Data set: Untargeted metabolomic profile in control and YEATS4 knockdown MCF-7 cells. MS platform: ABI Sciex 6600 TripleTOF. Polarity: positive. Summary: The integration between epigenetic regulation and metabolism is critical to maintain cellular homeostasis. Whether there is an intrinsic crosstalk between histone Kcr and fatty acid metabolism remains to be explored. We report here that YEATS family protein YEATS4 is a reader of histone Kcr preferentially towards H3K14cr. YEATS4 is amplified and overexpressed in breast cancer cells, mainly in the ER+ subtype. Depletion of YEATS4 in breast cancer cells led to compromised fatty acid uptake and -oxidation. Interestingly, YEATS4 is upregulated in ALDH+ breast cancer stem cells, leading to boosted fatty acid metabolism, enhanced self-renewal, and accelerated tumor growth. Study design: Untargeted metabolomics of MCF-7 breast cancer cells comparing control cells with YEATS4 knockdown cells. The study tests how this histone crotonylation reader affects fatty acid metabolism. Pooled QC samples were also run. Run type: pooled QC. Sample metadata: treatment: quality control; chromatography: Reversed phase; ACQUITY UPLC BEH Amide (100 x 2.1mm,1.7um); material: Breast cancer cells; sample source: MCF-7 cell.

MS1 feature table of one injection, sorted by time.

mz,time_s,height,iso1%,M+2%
1131.347,432,1.1e4,-,-
1131.204,432,9.6e3,12,-
1134.487,432,8.8e3,-,-
1134.342,432,8.6e3,12,-
1131.491,432,8.3e3,-,-
1133.635,432,8.2e3,83,-
517.141,432,7.9e3,17,-
1133.922,432,7.0e3,65,-
1131.059,432,7.0e3,33,-
1133.778,432,6.7e3,76,-
1134.208,432,6.7e3,31,-
1131.633,432,6.7e3,-,-
603.240,432,6.3e3,-,-
1134.065,432,6.3e3,46,-
225.024,432,5.7e3,-,-
992.183,432,5.1e3,74,-
990.180,432,4.8e3,-,-
990.053,432,4.7e3,-,-
992.307,432,4.7e3,72,-
992.059,432,4.3e3,85,-
1130.917,432,4.3e3,89,-
1131.777,432,4.3e3,-,-
339.121,432,3.9e3,-,-
543.070,432,3.7e3,-,-
451.185,432,3.5e3,-,-
259.123,432,3.3e3,-,-
991.930,432,3.1e3,129,-
298.995,432,3.1e3,-,-
185.048,432,3.0e3,-,-
1137.342,432,2.8e3,-,-
1137.628,432,2.8e3,-,-
882.054,432,2.3e3,-,-
1151.097,432,2.3e3,130,-
783.775,432,2.3e3,-,-
163.065,432,2.3e3,-,-
1035.698,432,2.2e3,82,-
1137.060,432,2.2e3,69,-
1136.919,432,2.1e3,82,-
1136.628,432,2.1e3,-,-
1136.772,432,2.0e3,112,-
559.036,432,1.8e3,-,-
80.975,432,1.7e3,-,-
577.110,432,1.7e3,-,-
1048.866,432,1.7e3,-,-
1035.572,432,1.6e3,159,-
989.676,432,1.6e3,-,-
248.044,433,1.1e4,-,-
360.153,433,5.9e3,-,-
116.014,433,4.7e3,-,-
180.092,433,4.6e3,-,-
920.843,433,3.4e3,-,-
596.322,433,3.1e3,-,-
145.054,433,3.0e3,-,-
920.733,433,3.0e3,85,-
1035.950,433,2.9e3,-,-
1035.826,433,2.5e3,-,-
1007.498,433,2.5e3,-,-
990.553,433,2.2e3,-,-
417.177,433,2.1e3,-,-
880.270,433,2.0e3,-,-
407.244,433,1.9e3,-,-
305.012,433,1.8e3,-,-
920.618,433,1.7e3,176,-
374.170,434,1.2e4,-,-
567.335,434,5.6e3,34,-
584.110,434,3.9e3,-,-
493.128,434,3.7e3,-,-
1007.833,434,2.2e3,-,-
921.179,434,1.9e3,-,-
884.948,434,1.8e3,-,-
884.806,434,1.7e3,-,-
923.180,434,1.6e3,89,-
148.065,434,1.2e4,-,-
263.096,434,1.2e4,-,-
328.087,434,8.1e3,-,-
276.165,434,8.1e3,-,-
346.055,434,7.5e3,-,-
669.827,434,6.9e3,64,-
679.155,434,2.3e3,-,-
384.040,434,2.2e3,-,-
299.096,434,1.9e3,-,-
400.161,434,1.8e3,-,-
1038.326,434,1.8e3,95,-
424.234,435,8.0e3,45,-
847.461,435,6.0e3,41,15
904.391,435,4.3e3,37,-
926.370,435,1.9e3,-,-
219.142,435,1.6e3,-,-
249.080,436,4.9e3,-,-
600.312,436,2.0e3,-,-
355.248,436,1.9e3,-,-
369.238,436,1.7e3,-,-
474.760,437,1.1e4,47,-
677.917,437,8.1e3,69,-
737.423,437,5.3e3,72,-
948.515,437,4.8e3,42,-
391.209,437,3.6e3,-,-
83.062,437,3.3e3,-,-
362.077,437,2.9e3,-,-
318.188,437,2.9e3,-,-
211.046,437,2.2e3,-,-
225.078,437,2.1e3,-,-
1057.915,438,9.3e3,143,-
1065.246,438,6.6e3,166,-
1063.590,438,5.0e3,159,-
594.295,438,2.4e3,-,-
1072.907,438,1.7e3,-,-
687.145,438,1.7e3,-,-
360.154,438,6.7e3,-,-
462.200,438,3.7e3,-,-
442.060,438,2.3e3,-,-
583.171,439,1.2e4,24,11
547.270,439,7.1e3,23,-
386.062,439,6.7e3,14,-
219.013,439,2.4e3,-,-
727.156,439,2.0e3,29,-
553.158,439,1.8e3,-,-
605.155,439,1.7e3,-,-
98.978,440,6.2e3,-,-
273.047,440,2.9e3,-,-
418.220,440,2.8e3,-,-
576.321,440,2.2e3,-,-
686.381,440,2.1e3,83,-
169.139,440,1.8e3,-,-
735.937,441,3.4e3,82,-
653.182,441,2.4e3,29,-
316.188,442,1.6e3,-,-
250.102,443,3.6e3,-,-
471.310,443,4.1e3,34,-
372.238,443,3.5e3,22,-
298.108,443,2.5e3,-,-
525.201,443,2.4e3,-,-
419.205,443,2.4e3,-,-
294.171,443,1.9e3,32,-
1043.620,443,1.9e3,122,-
307.092,443,1.7e3,-,-
545.278,443,1.6e3,-,-
236.158,444,1.3e4,26,-
497.136,444,3.9e3,38,-
747.284,444,3.0e3,45,-
755.773,444,2.7e3,128,-
1133.156,444,2.1e3,85,-
976.452,444,1.9e3,58,-
619.328,445,4.2e3,-,-
749.313,445,3.9e3,36,-
771.295,445,2.6e3,34,-
433.221,445,2.2e3,-,-
1004.527,445,2.2e3,111,-
993.269,445,2.1e3,46,-
413.056,445,1.7e3,-,-
606.107,446,7.8e3,22,-
762.310,446,7.6e3,30,-
444.049,446,6.9e3,-,-
362.099,446,4.5e3,19,-
250.996,446,4.4e3,-,-
613.184,446,4.2e3,28,-
571.212,446,2.5e3,-,-
718.078,446,2.0e3,96,-
509.174,446,1.7e3,-,-
470.162,447,6.2e3,-,-
389.119,447,4.1e3,17,-
857.209,447,2.9e3,79,-
784.290,447,2.5e3,32,-
856.961,447,2.1e3,143,-
733.879,448,4.4e3,76,-
307.096,448,2.1e3,25,-
854.921,448,1.8e3,87,-
235.643,448,8.6e3,-,-
920.384,448,2.5e3,40,-
594.142,449,1.2e4,32,15
634.135,449,8.0e3,27,-
127.042,449,3.3e3,-,-
470.279,449,3.2e3,-,-
1082.202,449,2.3e3,-,-
310.213,449,2.0e3,-,-
1082.596,449,1.9e3,-,-
329.017,449,1.8e3,-,-
142.030,450,6.9e3,-,-
243.034,450,5.3e3,-,-
225.024,450,3.1e3,-,-
332.087,450,2.0e3,-,-
261.047,450,1.3e4,-,-
353.138,450,4.4e3,-,-
208.177,450,3.5e3,-,-
795.226,450,3.2e3,-,-
120.106,450,2.8e3,-,-
783.922,450,1.6e3,-,-
339.121,451,4.6e3,-,-
340.041,451,3.3e3,32,-
532.159,451,3.0e3,38,-
547.155,451,2.6e3,-,-
371.330,452,3.1e3,-,-
537.186,452,2.5e3,-,-
303.059,452,2.3e3,-,-
286.097,452,5.2e3,-,-
716.993,452,4.1e3,-,-
307.044,452,3.9e3,-,-
802.088,452,3.0e3,-,-
722.090,453,1.3e4,26,-
1178.158,453,1.2e4,41,-
619.019,453,8.5e3,-,-
1002.116,453,3.9e3,-,-
1008.113,453,3.9e3,-,-
274.982,453,3.5e3,-,-
679.040,453,1.7e3,-,-
905.162,453,1.7e3,-,-
826.074,454,7.3e3,34,-
786.121,454,7.2e3,-,-
1183.110,454,5.6e3,61,-
292.995,454,3.4e3,-,-
803.149,454,3.2e3,-,-
811.048,454,2.3e3,-,-
944.136,454,1.9e3,-,-
518.283,454,1.8e3,-,-
264.061,454,8.8e3,-,-
947.212,454,7.7e3,23,12
625.029,454,2.8e3,-,-
126.008,454,2.4e3,-,-
969.199,454,1.8e3,-,-
970.206,454,1.8e3,-,-
595.136,454,1.8e3,-,-
110.076,455,3.9e3,-,-
969.189,455,2.9e3,-,-
518.149,455,2.7e3,-,-
591.126,455,2.5e3,-,-
1152.256,455,1.8e3,-,-
279.169,455,5.3e3,-,-
587.245,455,4.6e3,-,-
366.035,455,4.0e3,-,-
184.925,455,2.5e3,-,-
338.088,456,8.1e3,-,-
240.060,456,4.3e3,-,-
847.216,456,1.7e3,-,-
276.082,457,1.5e4,20,-
130.054,457,4.7e3,-,-
710.224,457,4.1e3,51,-
543.118,457,4.1e3,-,-
641.096,457,3.9e3,-,-
370.158,457,2.8e3,-,-
309.110,457,2.6e3,-,-
816.187,457,1.9e3,-,-
538.185,457,1.8e3,-,-
286.065,457,1.3e4,-,-
349.086,457,3.9e3,-,-
531.156,458,1.3e4,-,-
611.127,458,6.9e3,-,-
395.086,458,3.7e3,-,-
536.185,458,3.0e3,-,-
243.081,458,2.7e3,-,-
228.089,458,2.7e3,-,-
962.431,458,2.4e3,-,-
451.160,458,2.4e3,-,-
340.038,458,1.8e3,-,-
507.095,458,1.7e3,-,-
588.102,458,1.7e3,-,-
222.038,459,5.7e3,-,-
203.053,459,3.6e3,-,-
294.593,459,3.3e3,-,-
794.197,459,2.7e3,-,-
816.180,459,1.9e3,-,-
610.084,459,1.9e3,-,-
503.083,459,1.9e3,-,-
389.137,459,1.6e4,-,-
429.055,459,1.0e4,-,-
80.975,459,6.4e3,-,-
325.056,459,3.2e3,-,-
364.718,459,2.8e3,40,-
912.487,459,2.8e3,-,-
251.000,459,2.0e3,-,-
301.164,459,2.0e3,-,-
307.094,459,2.0e3,-,-
601.064,459,1.9e3,-,-
610.209,459,1.8e3,-,-
402.017,459,1.6e3,-,-
282.052,460,9.8e3,-,-
266.074,460,4.4e3,25,-
586.158,460,3.5e3,-,-
606.141,460,3.1e3,-,-
767.231,460,2.8e3,-,-
542.086,460,2.1e3,-,-
320.008,460,6.1e3,-,-
366.032,460,4.2e3,-,-
335.080,460,3.1e3,-,-
509.100,460,2.5e3,-,-
633.116,460,2.2e3,-,-
487.120,461,2.6e3,-,-
748.326,461,2.2e3,-,-
284.047,461,1.9e3,-,-
811.638,461,1.8e3,-,-
183.523,462,1.2e4,-,-
264.064,462,6.1e3,-,-
207.067,462,3.0e3,-,-
811.448,462,2.5e3,-,-
390.139,462,2.4e3,-,-
641.186,462,2.1e3,-,-
607.192,462,1.3e4,-,-
446.101,462,7.6e3,-,-
629.170,462,5.9e3,-,-
261.045,462,5.6e3,-,-
187.085,462,2.8e3,-,-
592.184,462,2.4e3,-,-
615.181,462,2.1e3,-,-
812.257,462,1.8e3,-,-
676.367,462,1.8e3,80,-
560.045,462,1.8e3,-,-
847.215,462,1.8e3,-,-
876.442,463,4.8e3,48,-
187.088,463,4.1e3,-,-
370.164,463,3.3e3,-,-
224.086,463,3.0e3,-,-
794.211,463,1.8e3,-,-
1074.563,464,4.9e3,-,-
450.036,464,4.0e3,-,-
326.029,464,1.9e3,-,-
441.196,464,1.7e3,-,-
378.132,464,1.7e3,-,-
708.283,464,3.3e3,37,-
1075.061,464,3.1e3,172,-
208.179,464,1.9e3,-,-
730.276,464,1.7e3,-,-
406.160,465,9.3e3,-,-
320.010,465,4.3e3,-,-
588.099,465,3.3e3,-,-
342.032,465,3.3e3,-,-
152.062,465,2.7e3,-,-
843.464,465,1.8e3,-,-
327.607,465,1.1e4,30,-
654.210,465,1.1e4,38,-
366.035,465,3.1e3,-,-
1184.676,465,2.7e3,-,-
225.213,465,2.5e3,-,-
585.086,465,2.0e3,-,-
1015.868,465,2.0e3,-,-
680.372,465,1.9e3,-,-
684.231,465,1.6e3,-,-
364.078,466,4.3e3,-,-
645.157,466,4.1e3,28,-
536.182,466,2.6e3,-,-
503.084,466,2.2e3,-,-
1053.823,467,1.1e4,-,-
146.985,467,7.5e3,-,-
1054.626,467,4.1e3,-,-
1185.016,467,2.9e3,-,-
430.058,467,2.6e3,-,-
417.989,467,2.6e3,-,-
634.134,467,2.1e3,-,-
335.079,467,1.7e3,-,-
973.250,467,1.6e3,-,-
258.120,467,7.5e3,-,-
1054.429,467,5.2e3,-,-
878.853,467,3.7e3,-,-
140.006,467,3.0e3,-,-
250.995,467,2.7e3,-,-
325.059,467,2.7e3,-,-
878.189,467,2.6e3,141,-
342.028,467,2.5e3,-,-
537.186,467,2.5e3,-,-
244.048,467,2.2e3,-,-
689.238,467,2.1e3,-,-
667.258,467,1.6e3,-,-
768.155,467,1.6e3,-,-
1054.024,468,1.4e4,6,-
1054.232,468,9.6e3,-,-
878.529,468,7.7e3,-,-
915.217,468,6.1e3,61,-
87.102,468,3.5e3,-,-
71.075,468,3.2e3,-,-
582.188,468,3.0e3,-,-
404.044,468,3.0e3,-,-
927.187,468,2.2e3,-,-
126.006,468,1.8e3,-,-
949.168,468,1.8e3,-,-
556.159,468,1.7e3,-,-
878.518,468,7.0e3,-,-
170.099,468,7.0e3,-,-
372.560,468,6.7e3,72,-
766.092,468,3.3e3,-,-
208.175,468,2.6e3,-,-
674.100,468,2.5e3,-,-
604.050,468,2.2e3,-,-
504.302,468,1.9e3,50,-
625.381,468,1.8e3,-,-
1037.559,468,1.8e3,-,-
651.133,469,1.4e4,24,14
130.054,469,1.3e4,16,-
1053.628,469,1.0e4,-,-
617.181,469,9.4e3,-,-
669.105,469,8.3e3,40,71
550.149,469,6.4e3,-,-
647.173,469,6.1e3,-,-
538.151,469,5.7e3,-,-
667.103,469,4.8e3,-,-
306.083,469,3.8e3,-,-
601.802,469,2.6e3,-,-
1040.230,469,2.6e3,-,-
310.096,469,2.6e3,-,-
622.063,469,2.2e3,-,-
866.505,469,2.2e3,-,-
1017.209,469,1.9e3,-,-
275.577,470,6.6e3,-,-
